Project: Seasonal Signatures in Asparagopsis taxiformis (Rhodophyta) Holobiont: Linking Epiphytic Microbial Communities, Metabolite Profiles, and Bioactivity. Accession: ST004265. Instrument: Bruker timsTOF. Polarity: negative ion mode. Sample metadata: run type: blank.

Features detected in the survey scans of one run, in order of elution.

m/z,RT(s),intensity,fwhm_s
244.906,17,1.5e3,7
370.890,22,1.2e3,8
341.870,23,1.2e3,5
142.996,24,1.6e3,14
346.847,26,1.5e3,29
564.794,31,1.4e3,5
452.812,35,1.4e3,23
264.909,36,1.4e3,7
361.867,41,1.4e3,15
341.870,58,1.3e3,13
310.935,62,1.4e3,14
246.930,65,1.3e3,24
376.907,69,1.5e3,17
344.878,70,1.4e3,22
244.906,75,1.2e3,7
414.848,76,1.5e3,9
116.951,77,1.5e3,13
370.889,78,1.3e3,14
174.993,81,1.4e3,40
364.874,93,1.5e3,42
440.861,95,1.3e3,9
344.878,95,1.3e3,10
198.954,96,1.1e3,8
440.861,106,1.3e3,8
361.867,107,1.6e3,73
346.847,107,1.2e3,23
414.849,109,1.5e3,13
116.951,110,1.2e3,14
344.878,111,1.4e3,31
246.931,116,1.4e3,8
341.870,120,1.5e3,20
310.878,122,1.3e3,12
440.861,131,1.4e3,11
244.906,131,1.3e3,11
270.943,145,1.5e3,86
246.930,145,1.3e3,12
370.891,145,1.3e3,9
198.954,146,1.2e3,7
376.907,148,1.2e3,8
304.919,149,1.2e3,13
311.892,154,1.4e3,15
416.843,154,1.2e3,6
344.878,158,1.5e3,34
174.993,159,1.4e3,44
246.930,162,1.1e3,11
370.889,164,1.4e3,15
346.848,165,1.4e3,10
440.861,166,1.3e3,12
414.849,180,1.3e3,15
174.993,189,1.5e3,37
244.906,196,1.2e3,11
341.870,197,1.2e3,10
117.929,198,1.4e3,9
414.849,203,1.4e3,14
416.841,207,1.3e3,11
388.836,210,1.1e3,7
346.848,211,1.3e3,15
116.951,214,1.2e3,5
116.951,221,1.4e3,23
494.799,223,1.5e3,8
370.890,253,1.4e3,29
447.834,255,1.4e3,16
416.899,255,1.3e3,10
166.958,257,1.5e3,23
528.802,258,1.5e3,34
425.845,258,1.4e3,4
606.780,259,1.5e3,12
300.898,269,1.3e3,30
372.862,270,1.5e3,71
606.781,271,1.5e3,50
422.836,273,1.3e3,7
425.845,274,1.5e3,50
144.965,274,1.2e3,11
522.806,274,1.1e3,7
264.908,276,1.3e3,8
116.951,276,1.1e3,19
467.832,277,1.5e3,34
370.889,278,1.2e3,12
458.829,280,1.6e3,32
246.943,285,1.6e3,31
556.803,287,1.3e3,15
470.838,296,1.5e3,44
143.108,297,1.5e3,11
458.829,297,1.4e3,22
381.869,298,1.4e3,58
523.821,298,1.1e3,10
408.855,299,1.2e3,6
160.950,302,1.4e3,9
470.839,307,1.4e3,8
410.826,308,1.2e3,12
522.807,311,1.4e3,31
144.965,313,1.5e3,48
239.060,314,1.6e3,5
411.928,314,1.3e3,9
456.925,315,1.5e3,20
403.942,317,1.5e3,14
464.911,317,1.4e3,16
262.061,323,1.3e3,19
545.097,331,1.5e3,7
246.930,339,1.3e3,8
